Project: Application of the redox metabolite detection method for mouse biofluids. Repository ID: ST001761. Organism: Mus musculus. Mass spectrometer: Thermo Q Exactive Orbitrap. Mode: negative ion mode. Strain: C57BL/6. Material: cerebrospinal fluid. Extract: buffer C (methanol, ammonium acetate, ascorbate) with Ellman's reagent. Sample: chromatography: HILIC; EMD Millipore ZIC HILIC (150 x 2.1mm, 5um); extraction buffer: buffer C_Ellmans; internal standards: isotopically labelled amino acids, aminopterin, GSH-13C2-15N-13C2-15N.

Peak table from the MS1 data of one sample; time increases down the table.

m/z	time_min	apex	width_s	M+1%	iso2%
101.026	7.86	3.1e5	8	-	-
98.968	7.86	3.0e5	6	-	-
121.031	7.86	2.9e5	48	-	-
117.021	7.86	2.7e5	23	-	-
78.920	7.86	2.1e5	15	-	-
174.015	7.88	1.4e5	27	-	-
215.016	7.88	5.5e4	17	-	-
190.038	7.91	5.4e5	54	-	-
382.970	7.91	2.8e5	24	-	-
355.057	7.91	2.4e5	14	-	-
133.016	7.91	1.5e5	37	-	-
406.971	7.91	1.0e5	15	-	-
100.014	7.91	6.8e4	15	-	-
113.026	7.91	6.1e4	27	-	-
359.054	7.91	5.6e4	11	-	-
152.998	7.91	5.5e4	8	-	-
322.007	7.91	5.5e4	24	-	-
260.996	7.93	8.6e5	3	11	-
350.981	7.93	5.1e5	3	-	-
276.992	7.93	3.9e5	3	-	-
321.990	7.93	3.8e5	3	-	-
275.983	7.93	2.9e5	3	-	-
391.039	7.93	2.8e5	3	16	-
409.049	7.93	2.5e5	3	-	-
303.979	7.93	2.4e5	3	-	-
273.980	7.93	2.4e5	3	-	-
458.916	7.93	2.4e5	3	-	-
416.954	7.93	2.0e5	4	-	-
278.000	7.93	1.9e5	3	-	-
363.000	7.93	1.7e5	4	-	-
398.962	7.93	1.2e5	3	-	-
330.052	7.93	9.3e4	4	30	-
390.043	7.93	7.5e4	6	-	-
103.005	7.93	9.9e5	4	-	-
138.988	7.93	9.8e5	6	-	-
96.971	7.93	9.6e5	4	-	-
229.990	7.93	7.7e5	3	-	-
364.997	7.93	3.6e5	4	-	-
587.002	7.93	2.4e5	4	24	-
275.017	7.93	1.5e5	4	-	-
410.966	7.93	1.3e5	3	-	-
531.952	7.93	1.3e5	3	-	-
277.948	7.93	7.9e4	4	-	-
379.013	7.93	7.6e4	3	-	-
408.066	7.93	6.1e4	4	-	-
423.003	7.93	6.1e4	4	-	-
394.987	7.96	1.1e6	4	-	-
89.025	7.96	8.2e5	30	-	-
175.027	7.96	6.8e5	18	-	-
112.990	7.96	3.2e5	11	-	-
229.004	7.96	2.9e5	6	-	-
105.021	7.96	2.8e5	40	-	-
394.929	7.96	1.8e5	5	-	-
160.994	7.96	1.5e5	15	-	-
227.018	7.96	1.3e5	5	-	-
226.983	7.96	8.7e4	6	-	-
198.007	7.96	6.7e4	19	-	-
291.012	7.96	6.7e4	10	-	-
208.988	7.98	1.0e6	27	6	-
135.035	7.98	1.0e6	6	-	-
227.007	7.98	5.9e5	6	-	-
101.026	7.98	4.4e5	9	-	-
85.031	7.98	3.8e5	9	-	-
165.047	7.98	3.3e5	6	-	-
145.020	7.98	3.1e5	10	-	-
92.929	7.98	3.0e5	24	-	-
215.036	7.98	2.1e5	16	-	-
226.991	7.98	2.1e5	5	-	-
94.926	7.98	2.1e5	25	-	-
337.063	7.98	2.0e5	11	-	-
306.056	7.98	1.8e5	9	-	-
201.055	7.98	1.2e5	16	-	-
578.957	7.98	8.3e4	19	-	-
245.010	7.98	7.7e4	6	-	-
217.033	7.98	7.4e4	19	-	-
112.014	7.98	7.2e4	33	-	-
246.023	7.98	6.5e4	13	-	-
144.004	7.98	6.3e4	12	-	-
152.998	7.98	5.7e4	10	-	-
307.052	8.00	6.5e5	12	-	-
323.084	8.00	1.1e5	13	-	-
96.971	8.01	1.1e6	6	-	-
135.029	8.01	9.1e5	6	-	-
226.015	8.01	5.4e5	27	-	-
135.026	8.01	4.7e5	6	-	-
226.988	8.01	2.2e5	8	-	-
228.012	8.01	1.9e5	22	-	-
227.014	8.01	1.3e5	4	-	-
220.987	8.01	1.0e5	12	-	-
279.050	8.01	8.8e4	4	-	-
228.985	8.01	7.4e4	9	-	-
226.980	8.01	6.5e4	9	-	-
330.924	8.01	6.2e4	12	-	-
321.050	8.01	5.7e4	9	-	-
365.998	8.03	8.1e5	6	15	-
363.043	8.03	3.9e5	4	18	-
166.046	8.03	3.4e5	18	-	-
171.141	8.03	2.9e5	52	-	-
391.038	8.03	2.4e5	6	-	-
381.054	8.03	2.2e5	4	-	-
110.026	8.03	2.0e5	27	-	-
365.058	8.03	1.8e5	18	-	-
362.046	8.03	9.3e4	4	-	-
167.047	8.03	8.7e4	15	-	-
362.058	8.03	8.2e4	6	-	-
211.004	8.03	8.1e4	12	-	-
223.002	8.03	7.2e4	16	-	-
179.991	8.03	5.4e4	13	-	-
458.916	8.05	2.2e5	3	22	-
531.951	8.05	2.1e5	4	26	-
661.131	8.05	1.3e5	3	-	-
410.966	8.05	1.0e5	4	-	-
390.054	8.05	9.3e4	6	-	-
408.064	8.05	8.1e4	6	-	-
372.962	8.05	7.0e4	4	-	-
390.042	8.05	6.2e4	6	-	-
335.047	8.06	1.1e6	18	13	-
260.996	8.06	1.0e6	4	10	7
103.005	8.06	6.5e5	9	-	-
321.990	8.06	5.7e5	4	-	-
350.981	8.06	5.6e5	4	20	-
276.991	8.06	5.5e5	4	-	-
98.968	8.06	5.0e5	15	-	-
587.001	8.06	4.9e5	4	38	-
416.953	8.06	3.7e5	3	21	-
197.810	8.06	3.5e5	7	-	-
303.979	8.06	3.5e5	4	13	-
178.995	8.06	3.3e5	6	-	-
275.017	8.06	3.2e5	4	-	-
362.999	8.06	3.1e5	4	15	-
334.050	8.06	2.7e5	15	-	-
353.057	8.06	2.3e5	13	-	-
277.948	8.06	2.1e5	4	-	-
365.981	8.06	2.0e5	4	-	-
332.067	8.06	2.0e5	3	-	-
184.964	8.06	2.0e5	4	-	-
148.996	8.06	1.8e5	6	-	-
398.962	8.06	1.7e5	4	-	-
182.011	8.06	1.7e5	78	-	-
93.036	8.06	1.7e5	75	-	-
292.969	8.06	1.5e5	4	-	-
160.844	8.06	1.5e5	24	-	-
193.010	8.06	1.4e5	6	-	-
338.963	8.06	1.3e5	3	-	-
185.971	8.06	1.2e5	4	-	-
310.071	8.06	1.2e5	11	-	-
381.976	8.06	1.1e5	4	-	-
625.960	8.06	9.9e4	4	-	-
423.002	8.06	9.5e4	4	-	-
520.971	8.06	9.1e4	4	-	-
302.056	8.06	8.9e4	4	-	-
301.015	8.06	8.6e4	4	-	-
308.056	8.06	8.2e4	11	-	-
343.972	8.06	7.7e4	4	-	-
318.050	8.06	7.5e4	8	-	-
94.979	8.06	7.1e4	7	-	-
168.015	8.06	6.8e4	9	-	-
380.070	8.06	6.4e4	4	-	-
364.062	8.06	6.3e4	11	-	-
278.987	8.06	6.2e4	4	-	-
584.986	8.06	5.7e4	4	-	-
323.986	8.06	5.7e4	3	-	-
352.062	8.06	5.6e4	6	-	-
383.069	8.06	5.5e4	4	-	-
248.981	8.06	5.5e4	12	-	-
312.177	8.06	5.5e4	6	-	-
364.996	8.08	5.2e5	4	-	-
275.983	8.08	2.4e5	4	-	-
273.980	8.08	2.3e5	4	-	-
278.000	8.08	2.0e5	4	-	-
261.984	8.08	1.8e5	4	-	-
409.049	8.08	1.4e5	4	-	-
330.052	8.08	8.2e4	5	-	-
128.037	8.08	3.1e5	31	-	-
213.984	8.08	2.3e5	66	-	-
311.002	8.08	1.1e5	13	-	-
162.841	8.08	9.3e4	24	-	-
379.012	8.08	8.9e4	6	-	-
146.868	8.08	6.9e4	15	-	-
212.005	8.08	6.1e4	27	-	-
309.067	8.10	1.1e6	11	-	-
339.079	8.10	8.7e4	10	-	-
278.059	8.11	9.8e5	12	-	-
327.061	8.11	6.6e5	15	12	-
117.021	8.11	4.0e5	27	-	-
210.985	8.11	3.3e5	30	-	-
321.001	8.11	2.9e5	14	-	-
112.989	8.11	2.8e5	10	-	-
308.071	8.11	2.5e5	12	-	-
71.015	8.11	2.3e5	48	-	-
244.026	8.11	1.9e5	22	-	-
239.006	8.11	1.9e5	13	-	-
352.074	8.11	1.1e5	16	-	-
357.072	8.11	8.8e4	15	-	-
562.961	8.11	7.6e4	18	-	-
144.003	8.11	6.6e4	6	-	-
549.962	8.11	6.3e4	12	-	-
200.022	8.11	6.3e4	6	-	-
145.052	8.11	6.2e4	12	-	-
269.018	8.11	6.2e4	13	-	-
246.060	8.11	5.7e4	8	-	-
99.010	8.13	1.1e6	13	5	-
87.009	8.13	6.7e5	21	-	-
75.009	8.13	2.2e5	21	-	-
192.991	8.13	2.1e5	18	-	-
180.992	8.13	2.0e5	16	-	-
287.041	8.13	8.2e4	9	-	-
143.072	8.13	5.6e4	6	-	-
115.005	8.16	6.4e5	18	-	-
181.987	8.16	2.1e5	19	-	-
563.955	8.16	1.6e5	32	-	-
167.989	8.16	1.4e5	16	-	-
135.038	8.16	1.1e5	7	-	-
334.063	8.16	1.1e5	16	-	-
194.988	8.16	8.2e4	16	-	-
156.969	8.16	7.0e4	34	-	-
349.044	8.16	6.6e4	22	-	-
364.993	8.18	1.1e6	3	25	-
276.989	8.18	9.4e5	3	-	-
350.978	8.18	8.4e5	4	14	-
91.023	8.18	8.3e5	12	-	-
110.992	8.18	8.1e5	7	-	-
321.987	8.18	7.3e5	3	-	-
275.981	8.18	4.9e5	3	-	-
122.992	8.18	4.8e5	7	-	-
303.976	8.18	4.5e5	3	-	-
277.997	8.18	4.3e5	3	-	-
586.997	8.18	4.0e5	4	25	-
309.918	8.18	3.7e5	13	-	-
273.978	8.18	3.6e5	3	-	-
261.982	8.18	3.5e5	3	-	-
416.950	8.18	3.2e5	4	25	-
275.015	8.18	3.2e5	4	-	-
98.744	8.18	2.9e5	6	-	-
362.996	8.18	2.8e5	4	16	-
195.812	8.18	2.6e5	7	-	-
184.962	8.18	2.5e5	7	-	-
132.869	8.18	2.4e5	31	-	-
365.978	8.18	2.3e5	3	-	-
398.959	8.18	2.0e5	4	-	-
107.992	8.18	2.0e5	4	-	-
232.975	8.18	1.9e5	2	-	-
199.807	8.18	1.9e5	15	-	-
214.998	8.18	1.8e5	16	-	-
520.965	8.18	1.8e5	2	-	-
409.046	8.18	1.8e5	3	-	-
531.947	8.18	1.7e5	4	-	-
458.913	8.18	1.7e5	6	-	-
277.945	8.18	1.7e5	4	-	-
134.866	8.18	1.6e5	31	-	-
250.982	8.18	1.6e5	13	30	-
410.962	8.18	1.5e5	4	-	-
193.009	8.18	1.5e5	7	-	-
379.009	8.18	1.5e5	5	-	-
381.972	8.18	1.4e5	4	-	-
227.007	8.18	1.4e5	4	-	-
332.065	8.18	1.2e5	6	-	-
345.003	8.18	1.2e5	5	-	-
278.985	8.18	1.2e5	3	-	-
289.039	8.18	1.1e5	6	-	-
292.966	8.18	1.1e5	4	-	-
343.969	8.18	1.1e5	3	-	-
301.013	8.18	1.0e5	6	-	-
422.999	8.18	1.0e5	5	-	-
228.014	8.18	1.0e5	1	-	-
338.960	8.18	9.4e4	3	-	-
330.049	8.18	9.2e4	5	-	-
316.994	8.18	9.2e4	10	-	-
182.989	8.18	8.1e4	15	-	-
279.062	8.18	7.9e4	4	-	-
408.983	8.18	7.9e4	3	-	-
380.051	8.18	7.8e4	4	-	-
390.051	8.18	7.4e4	4	-	-
216.995	8.18	7.3e4	15	-	-
136.864	8.18	7.2e4	30	-	-
568.945	8.18	6.9e4	7	-	-
372.959	8.18	6.9e4	2	-	-
311.064	8.18	6.7e4	4	-	-
114.021	8.18	6.5e4	42	-	-
661.124	8.18	6.1e4	3	-	-
186.979	8.18	5.8e4	10	-	-
198.006	8.18	5.7e4	19	-	-
406.968	8.18	5.6e4	7	-	-
246.021	8.18	5.6e4	7	-	-
261.950	8.18	5.5e4	3	-	-
460.908	8.18	5.4e4	3	-	-
548.957	8.20	2.3e5	15	-	-
138.021	8.21	8.2e5	27	6	-
135.034	8.21	5.4e5	6	-	-
273.961	8.21	2.1e5	16	-	-
337.045	8.21	2.1e5	29	-	-
411.982	8.21	1.5e5	16	29	-
335.020	8.21	1.3e5	3	-	-
148.995	8.21	1.3e5	7	-	-
185.970	8.21	1.3e5	7	-	-
151.005	8.21	9.9e4	6	-	-
625.956	8.21	7.6e4	4	-	-
564.958	8.21	7.2e4	7	-	-
302.054	8.21	6.8e4	4	-	-
311.914	8.21	6.7e4	6	-	-
506.984	8.21	6.3e4	10	-	-
319.034	8.21	5.8e4	29	-	-
228.207	8.21	5.8e4	21	-	-
88.005	8.23	2.0e5	67	-	-
366.990	8.23	7.4e4	6	-	-
145.005	8.23	6.7e4	6	-	-
291.038	8.26	9.2e4	13	-	-
204.983	8.28	7.1e4	8	-	-
144.112	8.28	6.2e4	44	-	-
157.125	8.31	6.1e5	18	-	-
229.989	8.31	4.5e5	3	-	-
260.995	8.31	4.3e5	3	-	-
350.979	8.31	2.6e5	3	-	-
276.990	8.31	2.5e5	3	-	-
151.005	8.31	2.3e5	6	-	-
586.998	8.31	2.0e5	3	-	-
321.988	8.31	2.0e5	3	-	-
427.945	8.31	1.8e5	3	-	-
332.066	8.31	1.8e5	3	-	-
275.016	8.31	1.7e5	3	-	-
394.934	8.31	1.5e5	3	-	-
277.998	8.31	1.2e5	3	-	-
96.978	8.31	1.1e5	42	-	-
290.993	8.31	1.1e5	27	-	-
398.972	8.31	1.0e5	3	-	-
275.982	8.31	9.9e4	3	-	-
144.008	8.31	8.5e4	32	-	-
625.957	8.31	6.7e4	5	-	-
308.993	8.31	6.2e4	4	-	-
292.967	8.31	5.7e4	4	-	-
533.979	8.33	8.4e4	22	-	-
181.073	8.36	3.4e5	17	-	-
112.989	8.36	2.2e5	14	-	-
145.023	8.36	8.9e4	13	-	-
135.972	8.38	9.3e5	9	-	-
143.109	8.38	6.0e5	22	-	-
416.950	8.38	3.0e5	6	17	7
332.065	8.38	1.8e5	4	-	-
90.972	8.38	1.6e5	49	-	-
812.929	8.38	1.3e5	11	39	-
365.978	8.38	1.1e5	5	-	-
84.010	8.38	8.4e4	49	-	-
273.978	8.38	8.3e4	6	-	-
87.886	8.38	8.2e4	6	-	-
410.963	8.38	7.7e4	4	-	-
379.009	8.38	7.2e4	4	-	-
343.970	8.38	6.3e4	4	-	-
151.982	8.38	6.0e4	6	-	-
185.970	8.38	5.7e4	6	-	-
260.994	8.40	4.3e5	6	13	10
458.913	8.40	1.2e5	5	-	-
261.982	8.40	7.2e4	5	-	-
531.947	8.40	5.7e4	7	-	-
229.988	8.41	4.7e5	5	12	8
350.978	8.41	2.7e5	5	17	7
76.971	8.41	2.6e5	14	-	-
276.989	8.41	2.6e5	6	-	-
275.015	8.41	2.1e5	3	13	-
321.988	8.41	2.0e5	5	14	-
362.996	8.41	1.8e5	4	11	-
303.977	8.41	1.3e5	5	-	-
398.960	8.41	9.1e4	8	-	-
277.998	8.41	9.0e4	7	-	-
275.981	8.41	8.1e4	6	-	-
87.884	8.41	7.0e4	6	-	-
170.996	8.41	6.5e4	6	-	-
145.052	8.41	6.2e4	42	-	-
146.026	8.41	6.0e4	41	-	-
196.981	8.41	5.7e4	8	-	-
139.990	8.41	5.6e4	6	-	-
198.987	8.41	5.5e4	18	-	-
91.023	8.43	8.8e5	8	-	-
111.010	8.43	7.3e5	9	-	-
89.025	8.43	6.4e5	8	-	-
295.889	8.43	1.9e5	20	-	-
177.094	8.46	2.4e5	54	-	-
174.042	8.48	4.9e5	24	-	-
115.078	8.48	3.4e5	40	-	-
395.002	8.48	2.9e5	3	-	-
130.024	8.48	1.9e5	54	-	-
152.982	8.48	1.4e5	32	-	-
166.057	8.48	1.2e5	11	-	-
227.007	8.48	6.6e4	7	-	-
194.993	8.48	6.3e4	17	-	-
157.126	8.51	5.8e5	11	-	-
151.005	8.51	4.9e5	14	9	-
167.000	8.51	3.2e5	15	-	-
187.063	8.51	1.5e5	30	-	-
172.959	8.51	1.2e5	38	-	-
199.992	8.51	8.8e4	49	-	-
169.016	8.53	1.0e6	17	9	-
87.010	8.53	7.3e5	6	-	-
168.014	8.53	3.6e5	11	-	-
303.469	8.53	2.1e5	18	22	-
113.026	8.53	1.8e5	8	-	-
123.010	8.53	1.5e5	17	-	-
119.036	8.53	1.4e5	24	-	-
343.033	8.53	7.0e4	20	-	-
191.041	8.53	6.4e4	9	-	-
188.022	8.53	5.8e4	15	-	-
